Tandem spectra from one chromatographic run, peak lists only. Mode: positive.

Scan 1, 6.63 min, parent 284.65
58.064:100 201.043:21 201.047:18 276.161:13 278.175:18 279.089:15 279.101:16 280.108:13 282.217:13 282.222:14

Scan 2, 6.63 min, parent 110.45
51.021:4 58.064:100 59.071:22 62.928:27 64.927:5 65.038:7 66.033:3 77.036:6 93.044:5 103.954:3

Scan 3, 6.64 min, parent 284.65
58.064:100 58.069:15 114.088:16 143.081:13 201.041:20 201.047:14 276.154:15 276.158:14 279.089:17 281.135:14

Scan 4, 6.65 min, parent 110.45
51.020:4 55.054:5 58.064:100 59.072:29 62.928:31 64.926:8 65.039:7 77.037:7 93.042:4 93.046:4

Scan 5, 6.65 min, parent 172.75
55.053:49 62.927:59 67.052:38 70.063:67 77.037:43 91.052:63 105.069:67 107.047:68 135.041:100 146.058:52

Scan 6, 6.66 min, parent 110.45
51.021:6 58.064:100 59.071:25 62.928:27 64.924:7 64.927:7 65.036:11 67.052:5 77.036:8 93.044:5

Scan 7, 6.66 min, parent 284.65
58.063:100 114.090:17 173.091:17 201.047:15 276.154:13 276.158:19 276.163:18 277.160:14 279.089:16 279.124:17

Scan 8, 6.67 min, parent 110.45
51.022:5 55.054:5 58.064:100 59.072:27 62.928:35 64.926:9 65.038:12 77.037:11 93.042:5 93.045:6

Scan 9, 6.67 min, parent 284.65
58.063:100 114.088:10 134.092:10 134.095:12 201.047:13 276.144:11 276.154:17 276.161:11 278.171:9 281.138:12

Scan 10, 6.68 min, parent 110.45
51.020:6 51.023:7 55.053:8 58.063:100 59.072:31 62.928:38 64.926:9 65.036:12 77.037:19 93.042:6

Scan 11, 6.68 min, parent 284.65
58.063:100 119.084:9 217.085:15 267.112:15 276.156:10 276.161:10 278.166:11 279.103:9 281.135:11 281.140:13

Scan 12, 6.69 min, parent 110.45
51.022:7 58.064:100 59.071:28 59.073:24 62.928:40 64.924:7 64.927:9 65.036:8 65.039:8 77.037:19

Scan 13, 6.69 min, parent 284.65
58.063:100 105.066:6 105.072:6 121.061:7 177.102:7 276.151:6 276.165:6 278.166:6 279.119:10 283.149:7

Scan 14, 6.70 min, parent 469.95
89.061:16 133.083:23 133.086:22 467.221:25 467.227:26 467.245:100 467.251:77 467.260:44 468.241:18 468.247:30

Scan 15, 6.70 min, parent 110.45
51.022:11 55.053:7 58.064:100 59.072:29 62.928:37 64.925:8 65.038:15 77.037:20 79.053:6 103.954:5

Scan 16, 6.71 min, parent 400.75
89.057:84 89.061:41 133.084:50 375.166:39 377.153:36 391.169:35 393.190:43 393.195:51 393.204:100 393.220:47

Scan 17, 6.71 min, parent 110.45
51.021:9 55.053:7 58.064:100 59.071:25 62.928:44 64.926:10 65.038:11 77.036:15 77.039:16 91.053:6

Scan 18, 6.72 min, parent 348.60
89.057:100 133.084:50 133.087:53 327.077:23 332.146:22 332.157:27 333.173:28 335.144:22 339.111:23 341.153:22

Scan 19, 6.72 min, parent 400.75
89.059:99 133.084:59 177.107:14 177.111:17 371.223:17 371.228:16 371.234:14 393.209:100 393.215:85 394.209:22

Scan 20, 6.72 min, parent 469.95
133.084:28 437.179:24 439.198:18 445.161:17 449.177:18 453.158:17 453.197:23 453.215:20 467.248:100 468.247:25

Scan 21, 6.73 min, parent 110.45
51.022:7 58.064:100 59.072:27 62.928:55 64.926:10 65.038:15 77.037:17 91.053:6 93.042:7 103.953:6

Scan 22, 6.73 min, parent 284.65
58.063:100 89.057:19 105.068:8 109.063:8 151.071:8 173.095:8 243.112:8 251.089:8 278.175:8 279.134:9

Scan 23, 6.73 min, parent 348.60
89.057:100 133.084:50 133.087:49 177.109:17 197.089:17 197.095:13 332.151:14 339.142:12 341.156:14 342.184:13

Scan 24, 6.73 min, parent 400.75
89.059:72 133.084:64 177.111:17 371.225:18 372.227:7 377.156:8 389.153:7 393.168:8 393.209:100 394.215:16

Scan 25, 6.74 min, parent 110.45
51.021:7 55.053:6 58.064:100 59.072:32 62.928:67 64.927:15 65.036:16 77.036:15 91.053:7 103.953:6

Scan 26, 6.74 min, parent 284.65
58.063:100 89.057:14 89.063:7 119.083:11 162.085:6 201.089:7 278.175:10 278.182:9 279.131:6 281.135:6

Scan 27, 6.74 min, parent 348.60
89.059:100 89.063:22 133.083:56 133.086:57 162.053:21 197.093:26 327.077:23 331.126:22 332.151:21 342.155:20

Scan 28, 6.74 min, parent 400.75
89.057:56 133.084:44 133.089:26 371.228:20 379.174:16 393.187:22 393.193:30 393.209:100 394.204:17 394.223:17

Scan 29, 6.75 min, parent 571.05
523.221:61 523.234:100 523.240:84 523.247:81 537.237:58 539.240:62 541.269:57 553.216:58 567.241:57 567.255:70

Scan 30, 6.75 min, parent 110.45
51.022:7 55.053:7 58.064:100 59.072:25 62.928:59 64.926:13 65.038:14 77.039:12 91.053:5 103.954:7

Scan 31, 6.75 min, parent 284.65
58.062:91 58.064:100 89.059:11 107.047:11 227.042:12 270.048:16 278.173:10 281.135:11 283.104:11 283.149:10

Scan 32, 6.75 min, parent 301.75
164.091:45 196.094:52 296.136:43 296.143:59 296.148:80 296.155:45 297.991:49 297.999:53 300.159:100 300.169:42

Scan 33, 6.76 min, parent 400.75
89.059:52 377.172:33 381.147:32 389.150:35 389.172:36 391.194:42 393.187:42 393.207:100 393.221:35 397.186:32

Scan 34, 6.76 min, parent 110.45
51.021:8 55.053:8 58.064:100 59.071:30 62.928:73 64.927:17 65.038:20 77.037:13 91.052:8 103.954:10

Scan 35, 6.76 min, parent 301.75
162.098:47 173.093:20 199.077:30 269.985:53 287.996:20 288.117:29 296.157:70 297.161:25 297.991:100 300.162:74

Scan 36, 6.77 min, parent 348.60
96.079:20 113.105:20 114.090:54 209.165:59 227.173:32 227.178:28 322.248:81 322.253:59 339.173:21 340.259:100

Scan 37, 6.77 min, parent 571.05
513.222:92 519.183:91 537.214:92 539.240:88 539.250:89 541.263:92 541.273:100 551.247:89 567.261:90 567.268:87

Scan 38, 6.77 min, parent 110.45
58.064:100 59.071:33 62.928:69 64.924:13 64.927:13 65.036:16 67.052:7 77.037:13 79.051:7 103.953:7

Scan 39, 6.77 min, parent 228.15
58.063:7 91.052:5 93.067:5 105.068:5 107.047:4 137.078:12 163.075:4 181.051:49 208.064:100 209.063:5

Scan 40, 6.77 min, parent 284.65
55.054:17 58.064:100 89.057:20 181.068:14 181.073:20 276.156:20 278.173:16 278.177:17 281.140:15 283.149:16

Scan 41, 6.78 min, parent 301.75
269.981:49 269.985:53 269.995:28 296.160:53 296.165:46 297.987:96 297.991:100 300.154:49 300.159:51 300.167:32

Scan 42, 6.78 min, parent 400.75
89.059:33 136.059:100 373.156:40 387.164:35 389.153:34 391.152:33 391.174:35 391.188:45 393.204:35 395.171:33

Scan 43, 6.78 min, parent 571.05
347.219:67 511.274:67 523.227:76 523.234:77 527.252:71 529.217:64 539.233:77 539.240:100 539.253:84 541.259:76

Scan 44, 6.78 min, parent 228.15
56.049:9 58.063:14 72.079:8 91.053:9 93.069:9 105.068:9 137.080:18 163.075:9 181.052:47 208.064:100

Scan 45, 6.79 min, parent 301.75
181.073:28 269.981:42 269.988:39 269.992:28 296.148:18 296.157:33 296.162:22 297.994:100 300.155:30 300.159:28

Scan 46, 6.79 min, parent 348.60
96.079:19 113.105:16 114.090:44 209.163:60 227.176:27 227.180:17 322.251:82 323.255:18 340.262:100 341.268:14

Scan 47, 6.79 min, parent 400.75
89.057:7 89.060:7 136.061:100 389.156:7 391.141:6 393.190:6 393.196:7 393.201:6 393.212:7 395.174:6

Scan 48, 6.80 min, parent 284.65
181.069:42 181.075:48 194.099:47 218.073:34 218.079:50 230.190:34 246.075:52 246.080:45 280.167:54 280.176:100

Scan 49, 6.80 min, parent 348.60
96.078:21 113.104:18 114.090:54 209.163:59 227.173:27 227.178:27 322.248:100 323.252:18 340.254:82 340.259:89

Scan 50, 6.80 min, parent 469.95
89.057:72 133.084:100 435.162:41 437.232:72 439.198:50 449.210:42 453.215:58 464.195:61 465.211:45 467.185:41

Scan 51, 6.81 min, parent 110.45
55.053:10 58.064:63 59.072:21 62.928:100 64.926:20 65.038:15 77.037:17 79.053:9 91.053:10 103.953:9

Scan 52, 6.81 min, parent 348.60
89.060:69 114.089:61 133.083:63 209.165:81 322.246:100 322.251:84 339.142:59 340.252:74 340.260:92 340.267:61

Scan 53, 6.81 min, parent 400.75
89.057:21 133.084:17 136.059:100 377.164:9 377.178:9 381.183:10 393.187:11 393.196:10 393.201:15 393.215:14

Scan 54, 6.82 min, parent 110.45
55.053:15 58.064:61 59.072:20 62.928:100 64.926:24 65.036:20 77.036:14 77.039:18 91.052:13 103.953:11

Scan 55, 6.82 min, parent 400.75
89.059:100 133.084:81 136.059:24 177.108:20 177.113:19 389.164:12 393.196:16 393.204:20 393.210:24 393.215:15

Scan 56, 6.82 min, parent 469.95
89.059:11 133.086:13 435.209:11 437.235:100 438.240:18 445.188:9 451.209:11 453.209:30 454.214:8 464.198:12

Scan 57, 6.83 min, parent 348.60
235.076:13 235.080:21 261.099:17 321.176:32 321.181:30 322.180:100 323.176:12 323.184:22 340.184:25 340.192:29

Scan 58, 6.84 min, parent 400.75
89.059:100 133.084:80 177.111:23 221.141:4 381.188:5 381.207:4 382.186:4 393.182:4 393.193:5 393.201:5

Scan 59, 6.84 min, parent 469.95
89.057:38 133.084:41 177.111:21 437.235:100 438.236:21 451.212:14 451.230:12 453.206:30 459.224:11 459.278:14

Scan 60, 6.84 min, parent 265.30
58.063:70 72.079:59 91.053:52 102.089:64 105.069:50 119.086:63 143.082:50 260.172:100 260.178:63 263.137:47

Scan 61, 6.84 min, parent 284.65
110.055:21 123.065:70 177.065:32 177.068:31 230.115:100 257.101:22 258.108:23 261.099:64 275.105:26 275.112:59

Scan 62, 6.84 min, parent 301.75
121.064:71 195.088:73 231.051:77 231.060:68 255.135:79 255.142:83 287.153:71 296.162:68 296.167:72 298.142:100

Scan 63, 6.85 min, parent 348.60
235.078:13 249.130:6 261.105:11 296.199:7 321.176:26 322.180:100 323.182:14 338.152:6 340.190:19 341.198:5

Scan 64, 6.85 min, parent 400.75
89.059:100 133.084:64 177.111:17 372.189:9 381.188:11 386.190:8 391.180:9 391.186:10 393.187:8 393.196:9

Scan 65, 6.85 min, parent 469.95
89.057:74 133.084:100 177.109:34 437.220:45 437.229:64 437.235:64 451.203:35 451.209:36 451.218:38 459.278:30

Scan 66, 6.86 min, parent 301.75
105.068:68 107.085:67 161.095:64 235.136:60 247.138:61 294.180:100 299.134:70 299.139:59 300.125:56 300.160:58

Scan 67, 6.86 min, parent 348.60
235.080:13 249.130:4 261.101:5 296.199:7 321.178:18 322.181:100 323.182:14 338.150:6 338.155:5 340.190:20

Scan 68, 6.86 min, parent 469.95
89.059:84 133.086:100 177.111:35 437.217:15 451.212:18 451.218:17 459.266:26 459.272:35 459.281:41 467.200:16

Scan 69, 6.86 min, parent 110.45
55.053:13 58.064:41 59.071:11 62.928:100 64.926:20 65.036:24 77.037:23 79.053:14 91.052:15 103.954:11

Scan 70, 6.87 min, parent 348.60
235.080:17 296.199:7 321.173:13 322.181:100 323.184:14 336.196:6 338.150:14 339.157:5 339.175:5 340.195:19

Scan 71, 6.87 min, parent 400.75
126.125:100 375.177:67 377.186:63 390.190:75 391.175:75 391.188:63 393.187:78 393.196:83 393.207:84 393.212:62

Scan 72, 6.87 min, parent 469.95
89.057:87 133.084:100 177.108:33 177.111:32 459.221:28 459.239:27 459.266:27 459.272:28 461.205:31 465.215:26

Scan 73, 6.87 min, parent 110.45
51.021:13 55.053:19 58.064:44 62.928:100 64.926:20 65.038:31 67.051:12 77.037:34 79.053:18 91.054:19

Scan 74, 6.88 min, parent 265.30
58.063:81 72.079:45 91.053:54 102.090:47 105.069:86 107.047:55 117.068:43 255.111:42 260.165:45 260.174:100

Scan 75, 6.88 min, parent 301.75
105.068:35 149.070:33 181.066:47 181.073:100 181.077:79 203.108:28 247.142:55 289.150:31 294.175:27 296.230:30

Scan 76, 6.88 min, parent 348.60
215.125:79 235.083:23 242.047:35 322.180:100 323.184:24 334.199:22 336.193:30 338.150:50 340.192:49 343.137:34

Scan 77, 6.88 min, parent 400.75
126.126:100 372.176:32 373.178:31 377.175:43 377.181:36 377.186:36 388.176:31 391.177:34 391.186:38 391.191:46

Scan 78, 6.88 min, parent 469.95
89.057:100 133.083:88 435.200:71 439.180:68 441.201:72 442.192:70 453.200:69 455.207:70 460.220:73 465.218:70

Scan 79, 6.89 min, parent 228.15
79.051:46 91.053:90 93.068:52 99.043:51 105.069:100 107.047:58 115.050:67 119.084:59 129.066:48 129.070:50

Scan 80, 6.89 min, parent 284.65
72.079:89 105.069:84 107.047:67 119.086:65 124.073:100 173.091:65 270.126:85 271.140:71 282.156:73 283.147:73

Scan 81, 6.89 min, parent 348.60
89.057:51 89.060:46 112.110:22 133.083:27 215.125:32 215.129:31 215.135:22 242.049:100 330.169:23 333.173:22

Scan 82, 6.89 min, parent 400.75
107.048:100 273.118:79 372.184:72 374.171:83 376.214:82 379.168:76 387.187:80 388.184:85 390.195:73 391.191:96

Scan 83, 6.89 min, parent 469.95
133.086:41 318.189:39 318.194:40 322.249:42 435.329:47 439.192:40 443.176:38 453.343:100 465.212:42 467.227:38

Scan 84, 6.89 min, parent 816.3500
133.083:17 652.410:11 657.364:100 658.369:26 673.336:23 701.398:31 702.403:9 745.415:13 749.168:22 750.179:11

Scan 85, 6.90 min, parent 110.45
51.022:17 55.054:23 58.063:49 62.928:100 64.926:29 65.038:47 67.052:22 77.037:47 79.053:25 91.053:26

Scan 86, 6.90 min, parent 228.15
58.064:74 79.054:49 91.052:83 91.054:85 93.068:57 105.069:100 115.053:50 119.083:60 133.063:56 159.081:55

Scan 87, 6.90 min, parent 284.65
72.078:80 72.080:91 105.068:58 114.090:48 121.065:48 169.072:47 270.119:100 270.126:84 282.158:57 282.167:45

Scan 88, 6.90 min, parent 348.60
89.059:40 242.047:100 321.214:33 331.167:28 332.185:28 342.147:27 342.184:32 342.202:26 344.144:27 346.192:29

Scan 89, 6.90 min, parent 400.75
107.048:100 273.122:59 273.127:39 372.184:60 377.178:45 381.191:39 386.176:40 388.184:40 388.229:39 395.200:42

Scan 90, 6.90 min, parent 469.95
302.196:30 322.246:33 322.251:34 435.200:29 435.212:30 435.224:29 435.329:29 439.201:29 453.340:100 453.346:77

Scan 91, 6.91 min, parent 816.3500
133.084:46 177.111:24 652.407:21 657.364:100 658.372:28 673.322:21 701.387:98 702.399:30 717.371:18 745.422:29

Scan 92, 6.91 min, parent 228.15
58.064:100 91.054:69 105.068:94 107.048:48 115.052:46 119.084:48 129.068:47 159.086:54 159.091:43 169.072:54

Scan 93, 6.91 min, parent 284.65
72.079:100 105.068:55 114.087:46 114.090:53 131.082:49 195.088:48 240.150:46 270.115:50 270.122:88 270.126:81

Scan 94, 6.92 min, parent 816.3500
133.084:28 657.364:36 701.391:77 702.399:25 740.467:18 745.422:100 746.427:29 761.386:24 789.440:43 790.446:18

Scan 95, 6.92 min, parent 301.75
107.082:55 119.084:52 147.078:56 178.086:78 196.096:100 196.103:59 295.161:56 298.137:54 300.155:71 300.167:59

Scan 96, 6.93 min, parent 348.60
72.079:78 89.057:100 116.105:67 133.086:76 138.126:66 332.167:63 333.163:60 333.178:66 337.206:71 337.211:86

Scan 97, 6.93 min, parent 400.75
89.057:73 89.060:61 107.047:95 133.083:48 133.086:47 273.122:100 273.127:98 389.159:47 391.177:47 395.205:47

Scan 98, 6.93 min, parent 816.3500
133.084:100 177.111:44 745.407:54 745.415:68 745.422:50 745.438:42 789.428:46 789.436:74 789.444:89 790.458:35

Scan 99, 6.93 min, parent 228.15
79.053:48 91.053:88 105.068:100 115.053:60 119.083:73 128.060:52 129.068:59 165.084:67 165.087:65 195.090:55

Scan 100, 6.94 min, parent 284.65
105.068:82 107.047:100 107.085:57 114.090:61 119.084:59 143.084:59 173.093:62 178.086:58 278.171:65 279.164:56

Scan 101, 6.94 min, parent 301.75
105.066:55 157.102:55 159.081:56 173.095:60 178.084:99 196.096:100 212.117:67 297.154:59 298.151:62 300.157:58

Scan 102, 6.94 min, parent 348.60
72.079:66 116.105:79 138.126:50 291.144:45 333.163:31 333.168:49 333.176:35 337.188:36 337.193:44 337.211:100

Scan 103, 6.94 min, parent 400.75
273.120:100 273.125:89 373.167:51 377.197:52 387.156:53 388.193:54 389.186:54 391.177:55 395.169:51 395.174:51

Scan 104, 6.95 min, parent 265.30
58.063:100 72.079:64 105.068:89 145.098:53 159.079:56 259.145:62 260.162:57 262.177:51 262.182:56 263.142:52

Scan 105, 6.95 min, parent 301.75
105.066:51 119.058:63 119.061:52 134.056:55 143.084:51 178.084:56 196.092:58 196.097:52 212.117:100 212.125:49

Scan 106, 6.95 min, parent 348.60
72.080:38 116.107:67 138.125:51 259.115:53 284.116:56 291.144:100 333.168:57 334.165:23 334.181:26 337.211:67

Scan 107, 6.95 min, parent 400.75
273.122:100 273.129:86 373.184:74 375.171:75 377.192:71 379.160:77 388.190:75 388.195:76 391.185:85 395.169:74

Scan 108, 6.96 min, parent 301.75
105.069:25 119.058:67 132.079:21 134.056:43 134.059:46 195.090:23 212.117:100 261.101:20 292.153:18 297.141:20

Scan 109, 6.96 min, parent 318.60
119.060:25 134.058:17 190.070:14 190.074:15 212.113:31 212.119:29 310.157:100 311.139:13 311.154:30 311.164:28

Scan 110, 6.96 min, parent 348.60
138.124:29 149.068:31 259.117:54 284.116:57 291.147:100 333.129:25 333.170:60 340.153:33 341.156:26 345.176:24

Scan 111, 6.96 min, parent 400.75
90.090:62 107.048:100 163.073:60 273.120:62 372.208:59 373.167:61 375.190:71 383.153:59 391.188:77 393.170:63

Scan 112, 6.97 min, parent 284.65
86.095:100 105.066:62 107.047:75 119.083:64 119.086:54 123.075:72 123.080:55 145.099:54 182.034:72 279.124:54

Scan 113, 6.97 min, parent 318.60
119.057:21 119.060:18 190.070:38 212.117:23 310.142:21 310.157:100 311.149:21 311.154:32 311.159:24 311.164:23

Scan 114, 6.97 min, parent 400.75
90.088:57 107.048:100 133.063:91 135.077:49 163.073:53 376.213:45 376.219:55 376.227:44 376.232:49 389.156:44

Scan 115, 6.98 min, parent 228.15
59.047:35 91.053:21 105.068:30 114.064:17 115.052:16 128.059:18 156.087:100 195.088:39 196.097:39 211.122:43

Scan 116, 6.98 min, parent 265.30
74.059:5 116.107:6 121.062:5 133.063:6 210.980:6 256.015:100 257.018:9 258.011:63 259.013:5 260.006:8

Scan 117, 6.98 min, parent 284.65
86.094:100 105.068:77 119.081:51 121.062:46 135.079:46 143.082:51 145.099:49 157.097:48 281.133:46 283.147:49

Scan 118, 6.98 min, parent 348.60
221.102:90 221.108:65 333.150:63 337.162:68 340.153:73 340.164:64 345.174:87 345.184:100 345.192:88 346.165:82

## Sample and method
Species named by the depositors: Water
Preparation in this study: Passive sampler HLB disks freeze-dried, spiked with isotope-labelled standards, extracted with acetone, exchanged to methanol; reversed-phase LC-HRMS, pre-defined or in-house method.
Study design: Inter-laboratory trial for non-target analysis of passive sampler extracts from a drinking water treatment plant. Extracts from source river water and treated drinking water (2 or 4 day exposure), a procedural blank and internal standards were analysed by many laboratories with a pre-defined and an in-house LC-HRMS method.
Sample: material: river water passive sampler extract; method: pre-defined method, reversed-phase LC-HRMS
